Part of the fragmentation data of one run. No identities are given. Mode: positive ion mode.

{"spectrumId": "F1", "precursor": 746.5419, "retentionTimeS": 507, "peaks": [[184.0745, 66.5], [194.1631, 17.7], [231.2149, 27.4], [243.2124, 68.6], [260.2387, 100.0], [261.2210, 26.4], [261.2401, 30.2], [272.2559, 79.2], [273.2629, 17.8], [276.2314, 39.9], [278.2476, 17.4], [279.2248, 17.9], [294.2413, 30.2], [310.2725, 24.5], [325.2677, 20.8], [337.2902, 19.2], [361.1585, 23.3], [392.3130, 19.7], [411.3318, 21.2], [413.3451, 18.5], [433.2512, 20.9], [446.2566, 19.7], [494.2393, 19.0], [514.4622, 28.2], [515.4692, 18.3], [532.4750, 17.7], [566.4705, 31.1], [577.3718, 20.3], [589.4698, 24.2], [601.5133, 52.5], [602.5168, 55.1], [603.5346, 67.7], [604.5537, 19.7], [708.3717, 18.3], [743.4735, 47.5], [744.4041, 24.9]]}

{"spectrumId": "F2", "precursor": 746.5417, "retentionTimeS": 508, "peaks": [[184.0732, 100.0], [205.1000, 45.9], [215.1770, 31.1], [225.1127, 34.3], [243.2114, 32.5], [244.2085, 29.4], [247.2373, 41.3], [260.2375, 96.4], [273.2628, 33.4], [277.2362, 31.3], [278.2521, 74.0], [294.2447, 49.4], [336.2876, 34.3], [345.2052, 29.2], [368.3183, 35.1], [373.2032, 33.0], [374.3089, 30.2], [514.4626, 43.6], [533.4849, 30.4], [535.2329, 29.8], [548.4694, 40.6], [566.4854, 32.5], [577.3802, 34.3], [589.4868, 33.0], [601.5204, 98.3], [602.5220, 51.7], [603.5270, 83.6], [604.5339, 49.6], [604.5680, 32.1], [605.4641, 36.4], [725.3591, 48.1], [743.3840, 39.4], [743.4579, 50.2], [744.4045, 39.8], [744.4650, 29.4], [744.6711, 31.1]]}

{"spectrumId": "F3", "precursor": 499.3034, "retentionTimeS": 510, "peaks": [[180.1395, 3.8], [187.1602, 4.1], [201.1787, 3.7], [209.1156, 4.6], [212.0950, 4.2], [217.0920, 10.2], [219.0827, 6.7], [230.1047, 3.7], [231.1063, 4.1], [232.1156, 4.0], [233.0972, 5.5], [234.1392, 3.8], [235.1225, 4.1], [241.0985, 4.0], [242.1097, 4.0], [242.1978, 4.4], [244.1114, 6.7], [256.2236, 4.6], [257.1369, 5.1], [260.0999, 4.7], [270.1370, 5.8], [286.1108, 4.3], [299.1741, 4.4], [335.2149, 10.1], [378.1577, 3.8], [383.2968, 4.4], [387.2277, 5.9], [388.2265, 5.0], [423.0732, 5.3], [482.1798, 3.7], [483.3489, 5.4], [496.2992, 22.5], [496.4285, 3.8], [497.2610, 9.1], [497.3267, 12.5], [499.3032, 100.0]]}

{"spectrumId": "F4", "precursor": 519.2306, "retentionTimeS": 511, "peaks": [[205.1316, 3.5], [216.1468, 3.9], [219.1181, 4.2], [233.1234, 5.2], [235.1144, 4.7], [236.1778, 3.1], [237.0831, 3.3], [243.1161, 4.2], [248.0851, 3.9], [251.0963, 3.5], [255.1178, 3.3], [266.1086, 3.2], [275.1702, 6.4], [311.1920, 3.8], [322.0475, 3.8], [322.3952, 3.2], [355.2462, 3.2], [368.3004, 3.4], [368.3489, 3.9], [387.1658, 4.6], [391.2755, 3.5], [405.2502, 3.7], [405.3374, 3.2], [406.2390, 3.2], [416.2970, 4.6], [437.3615, 5.7], [439.3662, 3.6], [462.3286, 3.1], [479.2358, 3.3], [489.3039, 5.2], [503.2556, 3.9], [516.3384, 3.3], [516.4074, 4.1], [517.3549, 8.8], [517.4109, 3.9], [519.2278, 100.0]]}

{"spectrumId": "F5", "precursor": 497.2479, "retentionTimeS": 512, "peaks": [[178.0777, 2.3], [199.1104, 1.9], [203.0835, 2.5], [206.1119, 2.1], [215.0866, 2.5], [217.1013, 10.6], [218.0986, 2.0], [219.0801, 3.3], [219.1181, 21.1], [220.1188, 4.1], [225.1251, 2.7], [229.1006, 35.9], [230.1067, 7.2], [231.1158, 9.3], [243.1302, 1.8], [244.1110, 22.2], [245.1176, 6.7], [246.1275, 2.0], [247.0824, 2.1], [247.1135, 30.1], [248.1170, 4.7], [253.1879, 2.0], [256.1101, 2.0], [257.1205, 5.9], [309.2609, 2.0], [362.1543, 2.2], [367.1601, 1.8], [376.1721, 1.9], [388.2087, 11.8], [389.2083, 3.7], [390.2161, 2.0], [404.2351, 2.0], [434.4348, 1.9], [494.2828, 100.0], [495.2341, 1.8], [495.2854, 81.3]]}

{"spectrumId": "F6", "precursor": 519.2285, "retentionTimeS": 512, "peaks": [[176.1438, 7.9], [181.0671, 11.5], [194.1487, 7.7], [204.0661, 11.5], [205.0984, 11.6], [205.1961, 10.7], [216.0978, 9.6], [219.1795, 8.8], [225.0873, 8.3], [226.0661, 8.5], [243.0922, 10.2], [247.1071, 9.0], [256.1190, 10.1], [272.1423, 9.7], [283.1583, 8.4], [298.9385, 8.6], [302.2867, 10.4], [315.3098, 8.3], [363.1316, 8.6], [372.1469, 19.3], [373.1582, 8.8], [374.1536, 10.6], [377.2656, 11.0], [391.1887, 8.5], [402.3622, 11.6], [404.2446, 9.6], [416.2968, 11.7], [434.2084, 10.9], [450.2282, 9.8], [476.2393, 13.9], [479.2334, 7.9], [485.3233, 8.2], [490.2159, 18.8], [516.3752, 9.4], [517.3727, 17.4], [519.2296, 100.0]]}

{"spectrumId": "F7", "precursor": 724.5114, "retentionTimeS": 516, "peaks": [[184.0725, 100.0], [185.0767, 15.5], [185.1277, 5.6], [187.1100, 4.9], [227.1347, 4.8], [244.1097, 6.6], [259.1380, 5.8], [259.2178, 4.8], [264.2337, 5.5], [266.2420, 4.3], [269.1824, 6.8], [294.2465, 7.9], [300.0730, 4.5], [331.1620, 4.4], [368.2474, 4.7], [389.3404, 4.4], [430.1624, 4.5], [476.2396, 12.6], [551.5041, 22.3], [552.5107, 8.3], [568.2943, 4.3], [587.5006, 8.2], [592.3091, 8.0], [642.2982, 4.5], [669.4640, 4.3], [687.4921, 7.8], [688.4910, 5.2], [692.4907, 10.2], [693.4810, 10.2], [706.3366, 4.6], [708.3552, 14.3], [709.3889, 5.2], [721.5206, 11.2], [722.3465, 4.3], [722.4182, 4.9], [722.5331, 8.5]]}

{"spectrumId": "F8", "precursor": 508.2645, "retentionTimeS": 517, "peaks": [[187.1182, 29.8], [189.0862, 28.2], [191.1442, 50.9], [196.1163, 27.6], [229.1496, 27.6], [231.1082, 28.5], [232.1167, 46.6], [244.1120, 100.0], [245.0567, 27.3], [245.1333, 25.2], [246.1307, 46.0], [249.0815, 28.2], [249.1212, 36.5], [257.1173, 36.2], [258.1223, 45.7], [259.1104, 35.3], [260.1535, 24.9], [262.1420, 27.6], [270.1276, 43.0], [271.1330, 87.8], [276.1035, 31.3], [277.0858, 24.9], [285.2419, 30.1], [289.1329, 29.1], [347.1571, 25.2], [356.1147, 29.1], [374.1623, 39.0], [390.1783, 33.8], [404.2276, 26.7], [413.2124, 25.8], [418.2728, 33.2], [477.2177, 38.4], [490.3680, 27.3], [491.2240, 25.8], [505.3409, 33.2], [506.2807, 97.6]]}

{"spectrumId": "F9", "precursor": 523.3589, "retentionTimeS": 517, "peaks": [[183.0807, 12.6], [194.1019, 11.6], [202.1225, 15.3], [207.2195, 14.6], [209.0224, 11.3], [229.1092, 11.7], [231.1186, 28.9], [233.1192, 16.5], [243.1147, 12.9], [244.1011, 11.3], [244.1386, 10.7], [247.1154, 11.0], [248.1096, 14.0], [258.1327, 14.9], [262.1033, 12.0], [264.1194, 14.5], [275.2563, 10.6], [304.2022, 10.9], [304.3151, 13.0], [310.2894, 15.2], [320.1416, 11.5], [361.0131, 13.2], [374.1489, 20.5], [379.1762, 11.6], [406.2301, 11.7], [473.2930, 12.0], [478.2388, 13.3], [490.3177, 13.9], [492.2700, 16.2], [493.2350, 16.3], [520.2317, 12.0], [520.3054, 13.2], [520.4081, 12.5], [521.2480, 22.9], [521.3213, 16.5], [523.3634, 100.0]]}

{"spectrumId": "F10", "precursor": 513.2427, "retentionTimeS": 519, "peaks": [[197.1345, 15.1], [205.1475, 16.3], [206.1050, 19.2], [207.1171, 19.0], [208.1156, 19.2], [217.1063, 23.4], [226.1691, 13.8], [235.1130, 100.0], [243.1091, 17.2], [243.1517, 15.3], [244.1131, 24.3], [249.0973, 21.5], [249.1680, 17.4], [255.2546, 14.4], [260.1066, 19.0], [263.1086, 21.8], [280.1074, 14.9], [287.1354, 19.9], [287.1723, 25.5], [289.2496, 14.2], [293.2329, 15.9], [299.1953, 16.3], [345.3557, 14.6], [363.1440, 16.3], [365.0706, 18.8], [375.2198, 16.5], [376.2120, 15.9], [380.3018, 14.0], [412.3780, 21.3], [429.2039, 14.7], [478.2512, 32.0], [479.4159, 13.6], [510.2753, 19.5], [510.3062, 37.4], [511.3426, 23.8], [511.4684, 14.0]]}

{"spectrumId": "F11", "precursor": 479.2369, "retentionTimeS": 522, "peaks": [[190.0826, 2.1], [204.0955, 1.7], [205.1046, 2.0], [205.1270, 1.3], [215.0853, 2.2], [216.0986, 2.6], [217.0970, 1.7], [219.1161, 2.5], [220.1198, 2.0], [228.0931, 1.3], [229.1001, 3.6], [230.1017, 1.1], [231.1172, 2.1], [233.0956, 5.3], [244.1069, 1.8], [245.1160, 2.2], [247.1117, 100.0], [248.1142, 14.5], [249.1197, 3.0], [254.0987, 1.0], [332.1481, 1.1], [360.1695, 2.3], [361.1776, 1.9], [363.1802, 1.9], [364.1770, 1.1], [476.4226, 1.1], [479.2369, 61.0]]}

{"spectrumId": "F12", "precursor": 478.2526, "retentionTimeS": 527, "peaks": [[216.0938, 0.5], [219.1123, 0.5], [228.0989, 0.6], [230.0983, 1.6], [231.0993, 1.1], [231.1191, 0.9], [243.1031, 0.6], [244.1116, 7.1], [245.1180, 2.3], [246.1243, 2.3], [247.1120, 2.3], [362.1901, 1.8], [478.2523, 100.0]]}

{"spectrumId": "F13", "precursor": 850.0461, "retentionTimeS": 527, "peaks": [[184.0749, 15.0], [205.1299, 6.2], [219.1155, 3.3], [241.1152, 3.2], [241.1983, 3.6], [275.2225, 3.5], [289.3384, 3.1], [324.3347, 3.2], [331.0976, 3.0], [387.1894, 3.1], [393.1395, 3.0], [415.3235, 3.9], [431.4342, 3.7], [482.3254, 3.2], [514.1977, 3.4], [521.4392, 3.1], [526.3510, 3.3], [553.4111, 3.5], [575.5020, 12.9], [582.2165, 3.1], [589.5125, 3.5], [606.3571, 3.7], [665.3594, 3.1], [668.5120, 3.1], [717.3682, 3.3], [722.4219, 3.7], [747.4992, 3.4], [780.4900, 3.1], [808.0014, 100.0], [809.0026, 13.5], [833.4995, 4.1], [846.5654, 6.2], [847.5063, 7.6], [847.5602, 10.7], [848.5389, 5.1], [850.0335, 4.1]]}

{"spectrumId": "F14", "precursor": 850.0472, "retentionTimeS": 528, "peaks": [[184.0719, 12.5], [271.2059, 4.1], [275.1985, 3.9], [279.2336, 3.6], [305.2530, 3.7], [325.3325, 3.6], [334.2158, 3.6], [337.2820, 4.9], [397.1222, 3.4], [415.2004, 3.8], [427.2491, 3.5], [459.2763, 3.7], [468.3742, 3.3], [479.2718, 5.1], [484.1737, 3.6], [495.2544, 3.5], [545.3666, 3.4], [575.4979, 23.7], [577.5232, 3.5], [622.3591, 3.8], [666.6282, 3.5], [718.4020, 4.0], [747.5062, 3.9], [789.4741, 3.5], [808.0005, 100.0], [809.0023, 21.1], [811.5336, 4.5], [814.4863, 3.4], [817.5374, 5.8], [830.5817, 3.5], [846.5540, 3.7], [847.4715, 3.5], [847.5330, 13.5], [847.5875, 12.7], [847.7354, 4.2], [848.4616, 4.7]]}

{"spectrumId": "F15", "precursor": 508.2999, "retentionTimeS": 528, "peaks": [[180.1275, 4.5], [184.0735, 5.0], [185.1113, 6.0], [225.1211, 7.6], [225.1664, 8.6], [230.0960, 7.1], [231.0927, 4.7], [231.1175, 5.9], [234.1481, 5.1], [239.1395, 4.3], [241.1040, 7.8], [243.0992, 6.7], [244.1109, 16.7], [245.0883, 5.7], [246.1386, 4.5], [253.1610, 5.7], [254.2195, 5.5], [256.0805, 4.9], [258.1291, 7.6], [260.1513, 6.7], [262.1285, 4.3], [272.1059, 5.5], [279.1501, 5.2], [337.2382, 5.3], [360.1752, 6.0], [374.1461, 6.6], [375.1396, 4.9], [377.1919, 21.9], [378.1893, 11.1], [380.2022, 5.9], [403.2260, 4.3], [418.2435, 4.3], [433.2553, 4.8], [459.3422, 4.8], [506.2872, 22.1], [508.2981, 100.0]]}

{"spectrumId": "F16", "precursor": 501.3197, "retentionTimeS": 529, "peaks": [[173.1320, 5.2], [175.1469, 5.5], [179.0892, 5.8], [188.1088, 3.7], [199.1521, 4.0], [201.1273, 5.1], [208.0554, 5.2], [221.1896, 3.4], [228.1832, 4.0], [247.0729, 3.7], [258.1930, 4.1], [273.1576, 3.5], [284.2629, 2.4], [287.1233, 3.5], [287.2065, 3.8], [303.1920, 3.9], [321.1267, 4.4], [331.2106, 3.0], [332.1517, 3.7], [333.1586, 3.9], [351.1699, 3.8], [352.3199, 3.3], [353.3539, 4.9], [368.2981, 4.7], [370.1523, 3.1], [380.3484, 5.1], [391.2195, 2.8], [392.2492, 3.8], [416.3344, 4.2], [421.3311, 3.1], [457.2748, 2.5], [498.3120, 5.5], [498.4205, 3.1], [499.3141, 9.6], [499.3759, 3.2], [501.3166, 100.0]]}

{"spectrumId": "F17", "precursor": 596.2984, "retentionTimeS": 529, "peaks": [[205.1114, 2.9], [206.0561, 4.0], [214.1353, 3.7], [225.1253, 4.2], [228.0925, 4.6], [233.1304, 6.8], [238.1687, 3.5], [244.1123, 32.7], [245.1082, 4.8], [249.1384, 3.5], [256.1076, 4.1], [264.1993, 3.5], [268.1851, 3.2], [280.2325, 3.3], [282.0915, 5.0], [286.0769, 3.2], [288.0986, 4.0], [310.3034, 4.1], [323.1806, 3.3], [337.2531, 3.2], [345.3193, 3.1], [350.1477, 5.0], [359.1445, 5.1], [360.1753, 5.1], [361.1867, 3.2], [433.3120, 3.0], [466.2126, 4.7], [480.2309, 4.7], [481.1698, 3.1], [522.4374, 3.3], [567.2287, 3.0], [576.3469, 4.1], [593.2872, 4.5], [594.2845, 5.8], [594.3167, 4.9], [596.2996, 100.0]]}

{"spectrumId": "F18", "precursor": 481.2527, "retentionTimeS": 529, "peaks": [[203.0836, 5.8], [205.1037, 5.4], [209.0938, 6.8], [215.0849, 5.6], [221.1088, 4.5], [221.1499, 5.3], [227.0197, 5.3], [231.1168, 14.0], [232.1137, 8.6], [232.1401, 4.8], [233.0917, 4.7], [244.1161, 15.0], [245.0974, 5.4], [245.1174, 10.4], [246.1278, 9.4], [247.1070, 8.3], [247.1312, 11.1], [249.1248, 4.7], [249.1448, 5.1], [251.1094, 4.7], [256.1184, 5.1], [271.0564, 4.7], [305.1394, 4.7], [320.1613, 6.6], [345.1148, 5.6], [363.1761, 5.0], [363.2151, 4.7], [365.2129, 4.5], [427.3900, 5.5], [431.3938, 4.8], [460.2492, 5.8], [460.4393, 4.8], [478.2542, 100.0], [479.2562, 56.5], [479.3621, 5.0], [481.2578, 77.7]]}

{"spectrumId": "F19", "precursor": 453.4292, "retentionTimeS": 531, "peaks": [[173.1337, 100.0], [175.1474, 34.3], [189.1636, 53.4], [190.9286, 25.8], [214.1668, 41.0], [217.1939, 36.5], [234.0435, 35.4], [236.2037, 55.6], [243.1703, 29.8], [254.1069, 32.0], [261.1273, 23.6], [283.2117, 30.9], [285.2176, 27.5], [289.1004, 50.0], [306.2546, 33.1], [310.2469, 28.7], [311.2943, 46.1], [330.1631, 32.0], [334.3167, 27.5], [337.1130, 29.2], [363.2933, 38.7], [369.7516, 29.2], [381.3252, 32.6], [392.3001, 48.9], [401.2320, 55.0], [401.3406, 34.3], [406.3206, 38.7], [413.3526, 20.8], [417.4082, 19.1], [419.3568, 28.1], [420.2897, 32.6], [420.3509, 33.7], [424.3656, 45.5], [426.3572, 42.7], [451.4832, 27.5]]}

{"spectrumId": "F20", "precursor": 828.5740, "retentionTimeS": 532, "peaks": [[179.0709, 4.3], [184.0725, 100.0], [189.0867, 4.3], [194.0898, 3.5], [198.0907, 3.9], [203.1055, 3.8], [212.1501, 3.5], [227.1026, 3.4], [233.1287, 3.8], [245.1198, 3.7], [246.2368, 4.1], [247.8843, 3.7], [278.1433, 3.7], [309.1570, 5.4], [311.3318, 4.8], [313.2769, 6.5], [335.2173, 4.9], [349.2863, 3.7], [427.2738, 5.2], [459.3433, 6.6], [469.2878, 4.8], [481.3125, 3.5], [501.2873, 3.5], [518.2788, 3.5], [521.1835, 3.8], [576.4612, 3.7], [654.4072, 3.5], [683.4500, 4.8], [796.5609, 4.2], [825.5779, 12.7], [825.6354, 3.5], [825.9591, 13.3], [826.4514, 7.2], [826.5693, 14.3], [826.9850, 9.8], [828.5767, 7.9]]}

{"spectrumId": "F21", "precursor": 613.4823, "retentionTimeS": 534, "peaks": [[211.0979, 18.1], [212.1233, 10.5], [228.1143, 10.8], [231.1225, 17.2], [233.1286, 8.9], [234.1344, 7.9], [239.1584, 7.9], [241.2009, 9.9], [244.1097, 10.5], [246.1300, 10.5], [247.1169, 8.0], [258.1359, 8.3], [259.1326, 14.9], [260.1229, 9.4], [288.3015, 8.6], [299.2019, 12.6], [299.2263, 8.0], [310.3139, 11.2], [360.1750, 15.1], [364.1642, 8.0], [371.2910, 9.7], [388.2131, 8.6], [494.2408, 11.2], [495.2619, 10.9], [521.4696, 12.8], [581.4651, 9.8], [593.3745, 8.1], [594.3121, 14.3], [595.3170, 9.3], [595.4547, 9.4], [610.3402, 48.4], [611.3144, 50.0], [611.3472, 57.1], [611.4547, 9.2], [611.5453, 12.3], [613.4813, 100.0]]}

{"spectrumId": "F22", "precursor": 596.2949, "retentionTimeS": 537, "peaks": [[185.1307, 2.7], [187.1447, 2.2], [193.0878, 2.5], [195.1163, 2.0], [207.1165, 2.1], [219.0873, 2.9], [223.1414, 2.3], [235.1011, 3.0], [242.0939, 2.2], [244.1138, 14.5], [245.1163, 7.5], [257.1256, 2.5], [265.1531, 3.6], [278.1396, 2.2], [281.1317, 3.1], [282.2813, 2.0], [290.1467, 2.2], [298.3080, 2.5], [299.3142, 2.0], [311.1514, 2.1], [319.0900, 1.9], [326.2320, 2.6], [341.2937, 2.4], [345.1570, 2.2], [360.1719, 8.7], [361.1888, 1.9], [395.2640, 1.9], [467.2316, 4.1], [479.3016, 1.9], [480.2281, 2.9], [561.4267, 2.3], [580.4647, 1.9], [593.2742, 2.2], [593.3207, 2.0], [594.3163, 14.0], [596.2949, 100.0]]}

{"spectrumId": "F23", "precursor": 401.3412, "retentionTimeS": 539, "peaks": [[175.1182, 12.4], [177.1231, 13.9], [193.2034, 10.9], [195.1144, 11.2], [197.1301, 10.3], [199.1442, 9.5], [201.1198, 8.9], [201.1735, 13.9], [202.0734, 10.6], [204.1804, 12.0], [205.1990, 13.2], [211.1482, 16.9], [213.1314, 19.7], [213.1695, 10.9], [231.1731, 8.7], [234.1349, 10.2], [234.1531, 8.8], [243.1747, 12.4], [244.2177, 10.8], [245.2267, 11.1], [257.2274, 10.1], [272.0358, 10.9], [287.2014, 10.0], [291.2669, 22.4], [303.2444, 9.5], [308.3422, 8.7], [312.3209, 8.7], [353.3255, 10.3], [355.3329, 10.8], [365.3229, 27.7], [366.3228, 21.0], [383.3343, 65.0], [384.3394, 18.4], [386.1955, 9.6], [399.3846, 9.0], [401.3442, 100.0]]}

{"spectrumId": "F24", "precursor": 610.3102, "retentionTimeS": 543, "peaks": [[209.1107, 2.4], [237.1240, 3.4], [244.1126, 35.2], [245.1177, 10.5], [256.1108, 3.1], [258.1270, 3.1], [260.1018, 3.3], [262.1438, 2.6], [295.2282, 2.5], [299.2033, 2.4], [311.2918, 3.3], [313.1940, 2.3], [348.1748, 2.5], [360.1752, 13.0], [361.1761, 2.9], [364.1706, 9.0], [365.1795, 2.3], [379.1846, 2.3], [383.2187, 2.7], [448.2180, 2.6], [461.2378, 2.3], [476.2343, 2.3], [480.2308, 4.5], [494.2426, 6.5], [495.2514, 3.4], [507.3606, 16.2], [508.3683, 6.6], [547.2712, 9.1], [548.2709, 10.2], [575.2614, 2.3], [592.3065, 2.5], [607.2895, 41.8], [607.4070, 4.4], [608.2960, 64.1], [608.4536, 3.9], [610.3120, 100.0]]}

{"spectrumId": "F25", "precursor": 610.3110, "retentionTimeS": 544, "peaks": [[185.0481, 2.1], [219.0765, 2.1], [244.1134, 28.2], [245.1166, 11.7], [249.2200, 2.8], [253.1946, 3.1], [256.1176, 3.1], [257.1196, 3.1], [263.1092, 3.1], [264.1364, 2.6], [266.1383, 3.4], [299.2033, 2.6], [308.1486, 2.5], [315.2007, 2.2], [359.0288, 3.0], [360.1787, 11.9], [361.1839, 5.1], [364.1672, 10.1], [366.1833, 2.5], [378.1831, 4.8], [383.2210, 3.9], [466.2172, 3.0], [476.2392, 4.0], [480.2261, 3.4], [494.2471, 11.6], [495.2594, 4.3], [507.3691, 20.0], [508.3662, 5.5], [547.2666, 3.7], [548.2761, 6.2], [593.3105, 2.7], [607.2912, 17.6], [607.4805, 2.4], [608.2972, 35.4], [608.3249, 35.1], [610.3115, 100.0]]}

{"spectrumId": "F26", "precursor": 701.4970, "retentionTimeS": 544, "peaks": [[184.0722, 3.0], [185.0797, 2.6], [197.0957, 2.7], [207.1068, 2.1], [224.2401, 2.5], [227.0145, 2.2], [247.1453, 2.2], [252.1649, 2.2], [252.2407, 2.1], [257.2290, 2.5], [274.1031, 2.9], [293.2082, 2.2], [304.1822, 2.2], [319.1952, 2.3], [349.2399, 12.4], [373.2261, 2.4], [393.3475, 2.2], [405.2596, 6.3], [464.3578, 2.4], [527.4600, 2.2], [547.3616, 2.8], [548.3610, 2.9], [563.5083, 2.7], [582.2780, 2.4], [589.3664, 2.4], [597.3387, 2.9], [603.4210, 2.1], [603.5390, 8.3], [604.5399, 2.2], [644.4904, 3.1], [680.4589, 2.9], [698.4719, 4.0], [699.3995, 3.0], [699.4738, 38.4], [699.9795, 11.1], [701.4920, 100.0]]}

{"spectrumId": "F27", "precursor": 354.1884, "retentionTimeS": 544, "peaks": [[167.9858, 5.1], [184.0729, 9.0], [185.0350, 6.6], [199.9696, 4.3], [209.1287, 6.1], [211.1139, 6.8], [227.1162, 6.6], [228.0475, 21.3], [229.0466, 4.6], [232.1093, 4.2], [269.1078, 6.5], [270.2790, 8.5], [292.1248, 6.1], [297.1156, 5.4], [334.2660, 4.4], [351.2690, 3.0], [352.3174, 3.5], [354.1872, 100.0]]}

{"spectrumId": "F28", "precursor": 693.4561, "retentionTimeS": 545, "peaks": [[211.2011, 10.0], [231.1168, 21.8], [261.0880, 11.9], [263.2335, 9.4], [264.0890, 11.5], [273.2177, 11.1], [307.2486, 10.1], [331.2181, 9.3], [335.2552, 12.9], [354.1705, 9.6], [361.0999, 10.1], [377.3170, 10.2], [386.7550, 11.3], [393.4081, 10.5], [395.3260, 11.2], [397.2377, 9.5], [399.2251, 10.6], [399.3328, 9.9], [456.7722, 9.3], [505.3474, 31.6], [505.3871, 10.4], [520.3648, 11.5], [529.4218, 11.2], [537.4965, 10.6], [563.3807, 12.7], [597.4860, 10.2], [599.4980, 12.9], [608.3166, 10.1], [610.3434, 11.5], [643.4748, 10.2], [661.4648, 12.6], [677.4659, 9.5], [690.4513, 17.4], [690.5135, 14.1], [691.4805, 29.2], [693.4523, 100.0]]}

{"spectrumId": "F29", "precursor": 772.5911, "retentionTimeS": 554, "peaks": [[184.0739, 100.0], [203.1753, 4.0], [233.2269, 3.9], [245.2256, 8.6], [247.2418, 8.9], [257.2248, 13.4], [274.2531, 31.1], [275.2390, 34.3], [276.2407, 11.5], [280.2655, 16.1], [281.2659, 4.5], [282.2818, 12.0], [292.2639, 46.7], [293.2689, 10.2], [300.2903, 73.9], [301.2908, 9.9], [302.2943, 3.1], [310.2730, 12.4], [311.2783, 5.0], [342.2981, 4.7], [364.3145, 4.0], [365.3232, 4.8], [380.3224, 4.0], [392.3514, 8.3], [394.3323, 3.1], [410.3638, 6.4], [411.3623, 3.9], [556.5098, 11.4], [557.5137, 7.5], [574.5186, 34.1], [575.5187, 18.4], [592.5302, 11.9], [593.5361, 3.7], [756.5541, 6.1], [770.3813, 3.3], [770.5534, 4.3]]}

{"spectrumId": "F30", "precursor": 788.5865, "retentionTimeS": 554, "peaks": [[184.0745, 100.0], [185.0776, 12.2], [186.0786, 14.8], [233.2240, 8.5], [244.1118, 6.5], [257.2263, 19.2], [260.2419, 5.6], [262.2528, 6.1], [272.2398, 6.2], [274.2239, 10.3], [274.2472, 8.5], [275.2487, 13.5], [276.2419, 6.9], [278.2446, 11.4], [290.2491, 27.4], [291.2346, 7.2], [293.2648, 6.5], [300.2885, 26.9], [308.2585, 30.5], [309.2585, 9.3], [326.2686, 6.2], [364.3615, 17.4], [365.3609, 13.7], [396.3481, 10.7], [402.3410, 5.8], [415.3561, 5.9], [533.5056, 5.8], [556.5067, 11.0], [560.5002, 8.0], [573.4874, 7.7], [574.5283, 8.1], [590.5295, 8.8], [662.4291, 6.5], [786.3585, 6.8], [786.5103, 11.2], [786.5740, 7.6]]}

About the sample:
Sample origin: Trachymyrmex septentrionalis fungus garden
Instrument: maXis
Extract: dichloromethane/methanol
Method: C18 reversed phase, ESI, maXis Q-TOF
Material: fungus garden
Study: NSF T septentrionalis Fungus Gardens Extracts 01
